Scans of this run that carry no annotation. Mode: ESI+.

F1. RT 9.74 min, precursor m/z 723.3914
{"peakList": [[723.391, 999], [667.324, 189], [721.409, 138], [611.264, 75], [333.035, 61], [668.335, 61], [721.538, 57], [721.459, 48], [593.333, 36], [705.479, 33], [413.272, 27], [671.344, 24], [133.085, 24], [593.259, 24]]}

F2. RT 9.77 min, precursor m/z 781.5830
{"peakList": [[779.454, 999], [117.092, 321], [233.173, 306], [175.131, 272], [157.122, 146], [447.290, 100], [215.143, 98], [448.293, 93], [621.420, 81], [407.297, 80], [157.103, 79], [331.225, 74], [349.257, 72], [389.243, 71]]}

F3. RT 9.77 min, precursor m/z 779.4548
{"peakList": [[779.453, 999], [117.087, 229], [175.133, 217], [233.174, 81], [157.121, 75], [349.269, 72], [115.077, 60], [679.447, 57], [146.982, 55], [355.064, 55], [599.498, 54], [291.213, 54], [447.290, 50], [621.409, 44]]}

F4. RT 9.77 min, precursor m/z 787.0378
{"peakList": [[787.036, 999], [184.072, 394], [175.131, 318], [784.560, 238], [447.288, 208], [215.143, 180], [563.378, 178], [273.183, 176], [117.091, 165], [505.334, 164], [621.416, 158], [186.123, 154], [679.459, 132], [389.251, 131]]}

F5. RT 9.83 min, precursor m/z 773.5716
{"peakList": [[184.073, 999], [423.126, 487], [175.132, 343], [186.122, 343], [771.541, 314], [233.173, 302], [535.254, 286], [609.329, 246], [117.091, 237], [770.583, 228], [479.184, 220], [185.076, 198], [367.057, 191], [465.337, 182]]}

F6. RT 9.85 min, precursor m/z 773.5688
{"peakList": [[184.072, 999], [771.542, 275], [609.322, 238], [117.091, 233], [233.173, 188], [535.251, 172], [175.134, 154], [769.601, 134], [553.261, 133], [480.192, 130], [479.186, 127], [271.197, 108], [770.588, 106], [115.076, 104]]}

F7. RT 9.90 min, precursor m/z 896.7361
{"peakList": [[283.261, 999], [896.739, 434], [284.264, 182], [808.580, 105], [385.315, 89], [893.536, 89], [131.077, 85], [177.106, 80], [599.496, 79], [437.048, 77], [221.139, 70], [859.527, 70], [421.216, 68], [501.375, 68]]}

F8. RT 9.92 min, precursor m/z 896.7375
{"peakList": [[283.260, 999], [896.735, 540], [284.261, 338], [894.677, 117], [894.574, 81], [415.333, 76], [271.256, 73], [127.149, 67], [277.209, 66], [85.103, 61], [365.135, 59], [89.063, 56], [419.021, 54], [209.113, 50]]}

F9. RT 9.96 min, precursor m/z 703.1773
{"peakList": [[175.133, 999], [117.090, 942], [233.173, 538], [447.297, 480], [621.420, 447], [563.379, 441], [244.163, 374], [679.455, 371], [701.434, 357], [701.518, 342], [505.330, 333], [215.144, 306], [564.378, 296], [291.218, 286]]}

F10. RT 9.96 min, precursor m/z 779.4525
{"peakList": [[779.457, 999], [777.443, 76], [175.136, 60], [599.497, 60], [177.110, 51], [133.098, 49], [117.091, 48], [777.576, 44], [775.449, 44], [505.327, 41], [115.073, 37], [119.086, 37], [302.212, 36], [447.281, 36]]}

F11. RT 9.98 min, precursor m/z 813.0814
{"peakList": [[175.133, 999], [233.174, 853], [810.592, 625], [813.079, 498], [117.089, 478], [809.568, 437], [184.069, 417], [505.337, 414], [809.696, 387], [811.548, 379], [621.405, 364], [679.448, 361], [389.246, 357], [186.122, 312]]}

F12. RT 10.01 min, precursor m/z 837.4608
{"peakList": [[837.458, 999], [835.586, 194], [309.279, 141], [834.523, 126], [835.432, 95], [310.287, 85], [834.586, 77], [491.379, 76], [277.221, 75], [291.197, 70], [700.469, 65], [830.371, 57], [834.657, 57], [735.392, 56]]}

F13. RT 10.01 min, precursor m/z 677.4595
{"peakList": [[677.456, 999], [675.497, 166], [365.128, 119], [505.350, 114], [211.092, 113], [337.110, 85], [674.536, 70], [491.372, 63], [674.463, 61], [506.360, 57], [419.225, 57], [166.058, 53], [279.189, 53], [467.369, 53]]}

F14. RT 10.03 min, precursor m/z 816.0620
{"peakList": [[816.061, 999], [813.583, 402], [813.625, 323], [447.292, 312], [273.185, 230], [215.145, 215], [244.167, 209], [233.176, 205], [563.371, 198], [505.334, 170], [186.125, 164], [621.418, 162], [175.134, 150], [813.084, 149]]}

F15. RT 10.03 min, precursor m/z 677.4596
{"peakList": [[677.460, 999], [674.519, 242], [365.135, 171], [505.350, 157], [489.357, 154], [675.492, 110], [421.220, 105], [505.385, 105], [674.457, 102], [490.344, 92], [467.382, 90], [422.230, 86], [151.100, 82], [491.352, 82]]}

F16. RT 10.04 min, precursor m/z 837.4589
{"peakList": [[837.465, 999], [309.278, 303], [834.695, 138], [835.464, 126], [834.596, 114], [833.549, 96], [834.527, 93], [835.584, 88], [782.399, 88], [835.695, 85], [228.130, 71], [310.289, 69], [179.081, 65], [533.369, 62]]}

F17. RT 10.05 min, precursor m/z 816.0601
{"peakList": [[816.059, 999], [813.578, 281], [215.144, 274], [447.292, 229], [244.164, 200], [186.123, 198], [813.631, 189], [563.374, 175], [621.416, 172], [505.334, 163], [233.175, 160], [117.090, 142], [813.082, 134], [157.121, 133]]}

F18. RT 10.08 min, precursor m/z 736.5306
{"peakList": [[736.528, 999], [184.072, 449], [185.079, 82], [177.113, 74], [733.463, 74], [219.097, 69], [734.509, 68], [277.215, 66], [133.100, 56], [87.041, 53], [269.211, 53], [215.154, 51], [278.292, 49], [307.260, 47]]}

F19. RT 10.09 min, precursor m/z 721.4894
{"peakList": [[721.487, 999], [283.262, 248], [719.485, 187], [184.076, 169], [719.543, 168], [718.589, 132], [251.122, 116], [211.097, 100], [233.082, 98], [718.497, 98], [321.243, 93], [227.164, 83], [149.103, 79], [433.293, 79]]}

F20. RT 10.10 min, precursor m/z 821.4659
{"peakList": [[821.467, 999], [117.092, 45], [765.405, 43], [819.606, 34], [817.552, 24], [423.193, 24], [817.056, 24], [523.243, 23], [339.142, 22], [691.367, 22], [818.486, 21], [141.163, 21], [323.253, 21], [355.001, 21]]}

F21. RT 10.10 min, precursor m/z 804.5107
{"peakList": [[341.014, 999], [359.025, 894], [283.260, 625], [117.091, 334], [415.088, 328], [471.144, 287], [527.210, 278], [342.018, 269], [233.169, 232], [621.417, 194], [397.078, 189], [736.520, 177], [505.336, 172], [297.028, 172]]}

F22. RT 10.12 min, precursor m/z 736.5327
{"peakList": [[736.535, 999], [184.073, 791], [207.136, 289], [733.540, 168], [733.490, 129], [133.085, 123], [239.148, 120], [609.334, 103], [213.181, 102], [295.222, 101], [733.440, 100], [126.098, 98], [533.260, 98], [149.131, 96]]}

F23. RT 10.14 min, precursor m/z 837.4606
{"peakList": [[837.461, 999], [835.477, 256], [309.278, 124], [310.283, 51], [781.391, 43], [834.701, 41], [834.472, 36], [834.570, 36], [835.584, 31], [835.706, 31], [429.376, 29], [184.072, 28], [225.147, 27], [833.628, 26]]}

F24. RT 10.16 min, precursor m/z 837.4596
{"peakList": [[837.462, 999], [835.485, 107], [309.277, 94], [781.402, 46], [835.578, 29], [538.263, 27], [834.476, 16], [835.702, 15], [310.280, 15], [640.335, 15], [429.366, 15], [109.100, 14], [352.081, 13], [269.129, 12]]}

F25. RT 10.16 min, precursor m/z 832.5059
{"peakList": [[537.268, 999], [639.338, 578], [309.276, 412], [640.343, 294], [538.269, 271], [435.206, 225], [829.640, 183], [351.070, 177], [830.640, 165], [481.206, 161], [611.343, 156], [279.091, 137], [353.159, 133], [350.993, 130]]}

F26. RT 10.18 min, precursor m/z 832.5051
{"peakList": [[537.266, 999], [309.280, 513], [639.335, 344], [829.640, 225], [538.270, 224], [435.198, 200], [352.072, 163], [640.345, 155], [611.342, 123], [829.587, 122], [830.632, 119], [351.073, 116], [668.605, 116], [397.074, 113]]}

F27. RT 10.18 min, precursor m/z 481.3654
{"peakList": [[481.365, 999], [365.285, 109], [479.375, 90], [191.101, 69], [246.232, 65], [99.042, 63], [121.056, 56], [440.424, 56], [337.118, 54], [149.054, 51], [317.239, 50]]}

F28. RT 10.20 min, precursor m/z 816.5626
{"peakList": [[816.558, 999], [597.293, 982], [541.229, 562], [813.633, 551], [727.423, 550], [814.642, 517], [813.591, 490], [411.093, 442], [814.552, 442], [815.048, 438], [186.124, 413], [175.134, 379], [389.249, 358], [355.030, 301]]}

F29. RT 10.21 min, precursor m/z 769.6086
{"peakList": [[769.618, 999], [184.074, 904], [260.233, 276], [767.573, 260], [284.265, 249], [283.264, 221], [185.075, 219], [424.380, 181], [767.507, 169], [588.534, 153], [261.233, 137], [709.507, 113], [337.097, 110], [767.455, 109]]}

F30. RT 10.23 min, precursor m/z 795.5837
{"peakList": [[793.589, 999], [157.125, 828], [791.658, 684], [184.076, 647], [737.503, 600], [229.143, 586], [117.088, 580], [618.577, 577], [792.594, 574], [791.568, 519], [175.133, 425], [221.137, 419], [319.211, 402], [320.242, 387]]}

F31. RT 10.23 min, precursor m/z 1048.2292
{"peakList": [[1045.248, 999], [1045.758, 909], [1048.233, 787], [1046.258, 566], [273.188, 234], [186.124, 218], [117.095, 152], [1044.812, 144], [302.207, 141], [233.172, 140], [679.457, 140], [737.497, 138], [505.360, 135], [1044.276, 119]]}

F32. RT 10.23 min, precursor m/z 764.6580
{"peakList": [[283.263, 999], [184.072, 338], [284.266, 276], [761.586, 146], [764.660, 132], [762.527, 113], [760.594, 88], [185.075, 85], [762.445, 80], [761.507, 74], [337.103, 68], [135.077, 64], [761.443, 62], [285.269, 53]]}

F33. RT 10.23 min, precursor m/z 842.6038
{"peakList": [[839.655, 999], [839.576, 987], [840.672, 971], [117.091, 756], [175.134, 630], [838.467, 609], [840.563, 582], [244.166, 539], [447.292, 504], [331.231, 460], [839.467, 443], [365.132, 390], [309.226, 369], [465.341, 360]]}

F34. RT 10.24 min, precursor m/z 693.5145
{"peakList": [[693.523, 999], [691.521, 243], [691.466, 193], [233.172, 153], [117.096, 152], [399.305, 141], [690.469, 137], [357.269, 127], [137.100, 118], [215.147, 95], [183.100, 92], [167.112, 89], [319.181, 89], [227.135, 87]]}

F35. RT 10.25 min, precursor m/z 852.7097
{"peakList": [[283.262, 999], [284.264, 233], [852.707, 178], [849.479, 48], [315.294, 40]]}

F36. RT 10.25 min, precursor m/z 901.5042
{"peakList": [[901.501, 999], [283.261, 102], [897.642, 94], [899.671, 92], [284.261, 81], [897.742, 76], [899.591, 69], [898.605, 57], [898.751, 54], [845.468, 52], [835.501, 51], [275.203, 50], [376.988, 45], [553.429, 45]]}

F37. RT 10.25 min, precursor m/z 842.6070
{"peakList": [[842.601, 999], [840.639, 851], [839.666, 663], [215.144, 468], [117.089, 458], [839.571, 443], [175.130, 436], [233.174, 324], [447.300, 294], [840.574, 291], [563.376, 277], [840.125, 267], [444.818, 251], [273.184, 245]]}

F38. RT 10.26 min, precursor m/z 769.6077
{"peakList": [[769.615, 999], [184.074, 464], [767.511, 361], [767.572, 215], [765.583, 139], [284.264, 125], [590.537, 125], [217.100, 123], [243.211, 104], [481.321, 98], [766.557, 98], [765.667, 97], [107.093, 88], [487.312, 88]]}

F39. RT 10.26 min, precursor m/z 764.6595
{"peakList": [[283.262, 999], [184.072, 565], [284.265, 251], [764.649, 96], [337.099, 78], [481.328, 74], [260.235, 71], [186.076, 58], [285.269, 53], [761.588, 53], [762.520, 50], [227.235, 46], [409.339, 45], [393.357, 45]]}

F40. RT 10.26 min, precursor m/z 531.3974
{"peakList": [[275.159, 999], [235.130, 105], [276.162, 103], [303.207, 88], [140.140, 87], [183.141, 84], [109.101, 80], [528.436, 78], [484.333, 72], [233.116, 71], [261.146, 67], [404.199, 67], [353.256, 65], [529.409, 53]]}

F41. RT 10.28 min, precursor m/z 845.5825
{"peakList": [[845.581, 999], [244.163, 513], [843.619, 440], [175.132, 339], [843.102, 329], [842.612, 310], [186.121, 285], [157.124, 277], [563.375, 272], [842.099, 266], [844.074, 264], [506.335, 241], [389.253, 239], [737.494, 231]]}

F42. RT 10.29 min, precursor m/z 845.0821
{"peakList": [[845.081, 999], [842.599, 559], [186.124, 391], [175.133, 337], [215.144, 321], [842.105, 296], [505.330, 286], [117.093, 282], [244.162, 254], [447.292, 245], [563.375, 241], [621.428, 224], [389.248, 219], [233.173, 215]]}

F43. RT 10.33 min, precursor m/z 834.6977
{"peakList": [[309.279, 999], [175.135, 470], [233.174, 268], [310.281, 241], [830.619, 173], [226.952, 156], [215.163, 150], [831.571, 148], [831.643, 129], [505.344, 119], [621.412, 118], [115.074, 118], [117.090, 113], [737.489, 113]]}

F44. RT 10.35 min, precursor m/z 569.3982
{"peakList": [[233.172, 999], [567.411, 999], [259.168, 980], [183.098, 792], [389.275, 740], [243.175, 674], [331.212, 664], [567.455, 641], [447.297, 632], [566.418, 632], [389.247, 598], [279.185, 594], [371.767, 594], [409.263, 584]]}

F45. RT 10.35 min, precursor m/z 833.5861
{"peakList": [[233.172, 999], [175.133, 876], [309.276, 723], [833.576, 699], [407.301, 675], [447.292, 657], [563.369, 614], [829.628, 610], [831.624, 574], [389.254, 546], [310.285, 490], [831.583, 490], [517.383, 483], [621.421, 395]]}

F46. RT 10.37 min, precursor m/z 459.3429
{"peakList": [[459.341, 999], [123.122, 89], [206.150, 87], [121.101, 80], [207.174, 76], [203.103, 75], [301.176, 69], [155.063, 67], [200.033, 65], [456.024, 65], [367.794, 64], [393.200, 64], [196.070, 61], [373.091, 60]]}

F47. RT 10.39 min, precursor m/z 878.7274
{"peakList": [[309.279, 999], [310.279, 355], [845.080, 267], [878.731, 230], [844.578, 180], [808.608, 129], [845.578, 90], [843.605, 75], [875.622, 73], [233.177, 65], [875.669, 63], [141.067, 59], [161.128, 58], [308.218, 53]]}

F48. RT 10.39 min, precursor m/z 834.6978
{"peakList": [[309.278, 999], [175.130, 254], [117.090, 157], [331.209, 145], [233.169, 130], [310.277, 127], [447.296, 125], [389.253, 105], [680.464, 102], [291.210, 88], [830.637, 86], [235.138, 73], [505.334, 72], [679.472, 70]]}

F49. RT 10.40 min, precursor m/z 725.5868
{"peakList": [[725.588, 999], [117.090, 94], [447.286, 94], [722.542, 93], [723.474, 83], [191.105, 75], [723.593, 66], [199.165, 65], [267.151, 65], [657.438, 63], [655.422, 56], [121.068, 54], [276.269, 53], [283.254, 53]]}

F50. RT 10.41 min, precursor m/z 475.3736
{"peakList": [[191.103, 999], [473.356, 161], [192.105, 133], [107.096, 67], [119.089, 62], [137.085, 61], [171.145, 61], [147.116, 59], [87.045, 58], [175.144, 54], [337.097, 54], [387.196, 48], [446.369, 45], [331.712, 45]]}

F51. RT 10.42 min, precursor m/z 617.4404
{"peakList": [[617.437, 999], [333.165, 189], [615.452, 162], [331.150, 151], [335.213, 133], [615.411, 129], [615.574, 85], [269.233, 84], [334.163, 84], [333.203, 81], [117.092, 78], [188.103, 67], [105.073, 66], [614.915, 65]]}

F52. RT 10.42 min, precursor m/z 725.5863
{"peakList": [[725.590, 999], [283.259, 182], [723.479, 164], [447.293, 163], [207.138, 126], [117.091, 113], [723.552, 93], [115.071, 91], [233.084, 86], [723.413, 82], [389.242, 82], [503.301, 80], [467.310, 79], [263.129, 78]]}

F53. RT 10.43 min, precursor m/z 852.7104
{"peakList": [[283.262, 999], [284.266, 247], [852.708, 186], [183.210, 83], [133.084, 78], [653.477, 42]]}

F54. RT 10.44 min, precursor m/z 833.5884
{"peakList": [[309.274, 999], [117.089, 679], [829.562, 563], [186.120, 374], [833.599, 357], [621.407, 352], [231.159, 351], [175.135, 350], [447.297, 338], [830.629, 338], [634.578, 328], [831.572, 326], [830.052, 311], [505.347, 285]]}

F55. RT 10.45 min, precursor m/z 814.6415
{"peakList": [[814.643, 999], [199.169, 272], [811.622, 157], [812.630, 149], [811.579, 134], [184.072, 105], [601.483, 95], [810.581, 92], [283.263, 90], [812.539, 87], [199.229, 83], [227.196, 81], [185.076, 81], [193.083, 72]]}

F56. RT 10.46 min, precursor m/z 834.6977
{"peakList": [[309.278, 999], [175.132, 207], [834.697, 199], [310.281, 187], [831.634, 166], [157.125, 142], [233.170, 127], [133.086, 125], [115.078, 125], [679.456, 113], [135.115, 90], [186.123, 90], [117.094, 89], [830.631, 86]]}

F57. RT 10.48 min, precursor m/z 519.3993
{"peakList": [[235.131, 999], [233.111, 344], [519.404, 270], [236.136, 158], [189.098, 102], [255.234, 90], [435.286, 79], [270.313, 72], [139.037, 71], [225.103, 70], [195.117, 69], [203.106, 68], [267.117, 66], [418.199, 65]]}

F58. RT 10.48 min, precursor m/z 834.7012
{"peakList": [[309.279, 999], [310.284, 389], [834.693, 364], [175.134, 228], [117.092, 133], [831.634, 132], [832.554, 110], [830.561, 107], [215.163, 106], [293.208, 99], [233.173, 98], [832.698, 95], [99.116, 93], [133.087, 85]]}

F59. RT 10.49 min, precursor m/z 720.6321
{"peakList": [[283.261, 999], [720.632, 927], [717.483, 325], [184.072, 285], [157.124, 270], [175.132, 246], [718.500, 195], [117.090, 194], [284.266, 183], [718.603, 171], [233.177, 136], [679.467, 133], [621.413, 132], [525.850, 132]]}

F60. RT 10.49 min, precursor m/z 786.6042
{"peakList": [[184.071, 999], [786.605, 513], [309.277, 508], [783.580, 207], [784.606, 124], [571.520, 124], [125.003, 107], [327.202, 92], [783.525, 81], [235.164, 80], [257.236, 79], [501.279, 78], [109.065, 77], [183.212, 71]]}

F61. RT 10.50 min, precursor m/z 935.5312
{"peakList": [[935.534, 999], [183.208, 118], [413.033, 106], [395.020, 85], [933.630, 67], [526.172, 60], [933.699, 60], [842.509, 59], [933.505, 53], [261.183, 51], [411.020, 49], [149.055, 48], [932.707, 48], [621.532, 47]]}

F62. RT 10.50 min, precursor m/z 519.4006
{"peakList": [[235.131, 999], [519.399, 235], [233.110, 207], [517.378, 76], [219.093, 73], [161.095, 66], [145.102, 59], [324.104, 57], [105.068, 57], [299.132, 57], [236.141, 56], [234.114, 55], [283.272, 55], [195.165, 51]]}

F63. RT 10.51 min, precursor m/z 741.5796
{"peakList": [[741.582, 999], [739.579, 268], [184.069, 171], [738.553, 150], [309.285, 132], [161.137, 62], [739.503, 62], [237.224, 58], [483.297, 56], [597.431, 56], [121.073, 54], [161.078, 53], [211.094, 52], [401.202, 52]]}

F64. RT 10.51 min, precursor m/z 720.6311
{"peakList": [[283.262, 999], [233.171, 379], [720.622, 369], [389.250, 298], [157.122, 279], [117.090, 270], [284.261, 197], [717.486, 173], [115.075, 167], [447.293, 142], [215.139, 132], [563.379, 124], [265.216, 117], [718.561, 116]]}

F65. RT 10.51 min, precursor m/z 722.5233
{"peakList": [[283.262, 999], [720.632, 462], [215.142, 294], [284.266, 239], [720.540, 207], [411.358, 191], [175.137, 184], [722.523, 166], [412.359, 162], [505.331, 162], [621.425, 155], [447.290, 155], [679.488, 147], [199.168, 133]]}

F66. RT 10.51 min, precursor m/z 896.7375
{"peakList": [[283.261, 999], [896.734, 202], [284.265, 166], [894.537, 79], [183.213, 75], [309.282, 72], [415.332, 69], [316.289, 63], [227.233, 61], [893.691, 60], [894.682, 55], [892.667, 50], [879.700, 44], [117.094, 43]]}

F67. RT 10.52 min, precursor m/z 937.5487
{"peakList": [[937.551, 999], [935.532, 424], [413.032, 29], [414.032, 22], [283.259, 20], [935.703, 18]]}

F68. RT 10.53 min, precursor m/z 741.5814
{"peakList": [[741.584, 999], [739.569, 137], [193.155, 53], [738.606, 46], [283.180, 41], [347.103, 41], [184.072, 39], [340.199, 38], [413.382, 38], [456.308, 38], [194.086, 37], [461.284, 37], [185.073, 36], [561.423, 36]]}

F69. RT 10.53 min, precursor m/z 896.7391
{"peakList": [[283.261, 999], [896.737, 446], [284.268, 150], [327.289, 71], [227.241, 62], [309.274, 55], [307.267, 55], [177.174, 52], [701.493, 51], [151.109, 49], [177.111, 48], [893.538, 48], [216.921, 44], [276.238, 42]]}

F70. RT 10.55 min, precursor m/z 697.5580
{"peakList": [[697.553, 999], [695.538, 263], [695.442, 83], [109.105, 71], [387.255, 58], [326.283, 54], [413.267, 50], [263.260, 50], [136.126, 49], [158.958, 45], [99.115, 45], [186.121, 44], [157.123, 43], [196.120, 42]]}

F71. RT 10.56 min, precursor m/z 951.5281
{"peakList": [[951.533, 999], [949.537, 316], [949.619, 103], [641.481, 71], [204.072, 70], [817.583, 64], [621.416, 55], [175.133, 54], [949.768, 54], [307.252, 47], [511.147, 47], [604.524, 46], [468.338, 44], [203.050, 44]]}

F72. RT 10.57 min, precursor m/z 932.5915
{"peakList": [[413.033, 999], [525.159, 810], [395.022, 656], [469.097, 508], [655.290, 251], [711.361, 219], [393.005, 207], [841.497, 201], [526.157, 192], [581.222, 171], [414.035, 165], [396.029, 162], [411.016, 154], [712.359, 142]]}

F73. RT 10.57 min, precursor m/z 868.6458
{"peakList": [[175.131, 999], [233.171, 491], [868.634, 438], [407.303, 396], [563.378, 342], [186.122, 300], [447.291, 286], [117.090, 280], [291.215, 277], [679.458, 269], [215.147, 257], [157.121, 242], [159.134, 213], [558.420, 206]]}

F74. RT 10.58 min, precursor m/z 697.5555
{"peakList": [[697.555, 999], [695.540, 375], [109.102, 147], [417.219, 117], [283.115, 99], [694.457, 94], [381.226, 85], [694.529, 80], [325.187, 72], [630.526, 71], [168.078, 67], [415.220, 66], [210.126, 64], [309.743, 64]]}

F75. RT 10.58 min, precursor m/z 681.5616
{"peakList": [[681.561, 999], [199.167, 394], [679.483, 355], [365.136, 250], [283.262, 189], [679.532, 150], [678.508, 144], [679.423, 128], [413.272, 105], [397.289, 102], [484.323, 94], [207.132, 92], [408.775, 85], [184.207, 82]]}

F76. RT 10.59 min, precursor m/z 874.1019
{"peakList": [[874.104, 999], [871.625, 658], [871.126, 352], [872.140, 295], [117.090, 283], [679.456, 237], [233.175, 218], [175.135, 203], [157.120, 195], [505.342, 189], [186.122, 184], [273.187, 183], [447.291, 177], [389.249, 164]]}

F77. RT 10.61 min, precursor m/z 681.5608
{"peakList": [[681.559, 999], [199.172, 270], [679.524, 200], [365.144, 159], [679.447, 154], [366.135, 102], [200.171, 101], [369.242, 90], [107.080, 87], [173.121, 79], [678.535, 79], [399.216, 77], [401.226, 76], [617.433, 73]]}

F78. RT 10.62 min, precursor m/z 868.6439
{"peakList": [[175.131, 999], [117.090, 933], [233.174, 891], [291.214, 642], [868.633, 581], [157.123, 497], [186.122, 417], [273.185, 351], [389.248, 347], [679.462, 338], [215.146, 320], [349.261, 317], [447.288, 290], [270.709, 288]]}

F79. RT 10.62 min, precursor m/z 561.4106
{"peakList": [[561.409, 999], [559.516, 270], [282.277, 88], [249.109, 81], [559.400, 63], [193.115, 59], [303.188, 51], [275.131, 48], [215.099, 47], [255.238, 47], [305.353, 46], [253.048, 40], [501.386, 40], [490.377, 40]]}

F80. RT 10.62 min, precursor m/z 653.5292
{"peakList": [[653.530, 999], [651.508, 439], [411.365, 136], [338.108, 133], [317.210, 120], [267.116, 111], [337.104, 96], [298.282, 83], [385.241, 79], [211.094, 78], [223.170, 78], [102.130, 76], [247.245, 71], [85.094, 70]]}

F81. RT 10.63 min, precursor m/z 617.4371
{"peakList": [[617.431, 999], [615.424, 263], [614.433, 175], [118.971, 146], [249.150, 124], [183.119, 118], [333.163, 112], [107.050, 107], [615.568, 103], [311.289, 98], [317.170, 97], [105.069, 95], [138.027, 93], [291.161, 93]]}

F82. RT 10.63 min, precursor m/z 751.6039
{"peakList": [[751.596, 999], [749.554, 188], [227.200, 184], [309.279, 184], [467.274, 154], [749.505, 146], [561.412, 139], [748.558, 116], [319.248, 104], [189.129, 102], [184.074, 101], [145.102, 97], [229.153, 96], [113.110, 91]]}

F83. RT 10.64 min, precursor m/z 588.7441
{"peakList": [[307.182, 999], [505.324, 676], [157.122, 637], [397.346, 481], [199.165, 422], [409.266, 410], [447.284, 348], [586.415, 346], [303.153, 313], [115.075, 311], [438.286, 309], [585.435, 305], [149.060, 301], [233.170, 278]]}

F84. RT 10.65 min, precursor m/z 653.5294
{"peakList": [[653.529, 999], [401.230, 414], [651.504, 370], [337.108, 274], [209.116, 201], [651.453, 169], [338.104, 125], [145.115, 102], [357.199, 96], [649.482, 94], [111.076, 92], [264.271, 92], [233.075, 89], [359.214, 86]]}

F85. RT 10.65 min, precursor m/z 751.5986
{"peakList": [[751.604, 999], [749.516, 322], [561.411, 144], [310.280, 123], [235.168, 93], [309.278, 86], [289.121, 82], [221.058, 80], [167.112, 72], [184.074, 67], [127.116, 65], [561.352, 65], [414.265, 63], [415.334, 61]]}

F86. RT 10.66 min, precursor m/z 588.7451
{"peakList": [[411.356, 999], [563.379, 908], [447.291, 845], [291.225, 726], [390.256, 718], [371.241, 716], [389.254, 705], [307.187, 694], [586.453, 644], [313.200, 578], [467.300, 578], [117.091, 529], [505.325, 466], [503.310, 404]]}

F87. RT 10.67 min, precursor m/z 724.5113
{"peakList": [[283.262, 999], [117.091, 835], [721.635, 834], [233.176, 769], [447.290, 699], [505.334, 595], [175.131, 538], [563.379, 518], [284.268, 499], [679.466, 429], [157.121, 422], [621.416, 411], [720.633, 410], [291.218, 381]]}

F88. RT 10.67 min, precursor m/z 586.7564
{"peakList": [[411.357, 999], [389.249, 678], [447.289, 400], [412.359, 392], [175.133, 371], [233.176, 360], [329.206, 283], [115.076, 244], [583.442, 244], [563.371, 225], [503.322, 219], [313.200, 189], [505.328, 180], [351.225, 156]]}

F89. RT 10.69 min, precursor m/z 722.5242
{"peakList": [[283.261, 999], [720.629, 543], [117.089, 256], [175.133, 249], [284.264, 231], [621.419, 204], [233.178, 165], [679.460, 154], [157.121, 128], [563.375, 126], [215.160, 125], [447.290, 115], [505.331, 112], [291.213, 109]]}

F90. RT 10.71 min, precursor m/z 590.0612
{"peakList": [[587.548, 999], [588.547, 446], [590.061, 247], [447.294, 220], [505.328, 163], [389.251, 126], [563.382, 104], [117.091, 102], [199.167, 87], [588.443, 82], [186.124, 72], [175.134, 66], [467.810, 62], [467.313, 58]]}

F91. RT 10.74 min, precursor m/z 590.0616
{"peakList": [[587.546, 999], [588.550, 505], [590.061, 406], [505.335, 149], [438.284, 121], [389.250, 119], [447.295, 113], [587.432, 98], [117.091, 94], [199.172, 91], [563.380, 85], [506.337, 84], [319.182, 83], [588.450, 69]]}

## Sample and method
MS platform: maXis
Study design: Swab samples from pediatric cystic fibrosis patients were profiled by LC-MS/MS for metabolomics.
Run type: blank
Method: maXis LC-MS/MS
Title: Pediatric CF samples
Tags: Cystic fibrosis, pediatric
Repository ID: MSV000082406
